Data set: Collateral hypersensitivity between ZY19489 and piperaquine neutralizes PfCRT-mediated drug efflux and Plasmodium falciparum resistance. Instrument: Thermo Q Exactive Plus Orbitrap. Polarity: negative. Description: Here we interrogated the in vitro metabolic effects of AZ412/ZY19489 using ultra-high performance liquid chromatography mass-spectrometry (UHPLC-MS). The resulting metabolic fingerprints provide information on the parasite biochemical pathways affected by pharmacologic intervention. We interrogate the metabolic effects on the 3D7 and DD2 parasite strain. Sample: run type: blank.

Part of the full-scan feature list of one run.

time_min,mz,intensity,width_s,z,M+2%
18.66,526.339,1.4e5,5,1,-
18.66,332.158,1.3e5,5,-,-
18.66,610.408,1.2e5,4,-,-
18.66,333.219,1.2e5,6,-,-
18.66,508.376,1.1e5,6,-,-
18.66,333.189,9.4e4,13,-,-
18.66,359.227,8.4e4,14,-,-
18.66,479.350,6.3e4,7,-,-
18.66,470.313,6.2e4,3,-,-
18.66,510.345,5.8e4,4,-,-
18.67,528.355,5.0e5,4,1,-
18.67,525.355,4.2e5,6,1,-
18.67,256.192,2.4e5,6,-,-
18.67,473.324,2.2e5,5,1,-
18.67,595.397,1.7e5,6,1,-
18.67,471.308,1.5e5,5,-,-
18.67,527.371,1.5e5,6,-,-
18.67,491.350,1.2e5,5,-,-
18.67,487.351,1.2e5,4,-,-
18.67,518.313,9.8e4,5,-,-
18.67,369.225,8.9e4,6,-,-
18.67,486.355,6.3e4,4,-,-
18.67,311.162,5.9e4,5,-,-
18.68,349.196,4.4e5,6,-,-
18.68,470.324,4.0e5,5,1,15
18.68,334.180,3.5e5,6,1,28
18.68,361.199,2.7e5,6,-,-
18.68,540.366,1.4e5,9,-,-
18.68,526.387,1.3e5,9,-,-
18.68,406.243,1.2e5,6,-,-
18.68,541.386,1.1e5,5,-,-
18.68,537.307,1.1e5,4,-,-
18.68,581.418,1.1e5,5,-,-
18.68,279.148,8.9e4,6,-,-
18.68,493.365,8.4e4,5,-,-
18.68,581.382,5.7e4,8,-,-
18.69,606.365,4.6e5,4,1,-
18.69,348.200,2.6e5,12,-,-
18.69,551.334,1.8e5,5,1,-
18.69,431.223,1.2e5,6,-,-
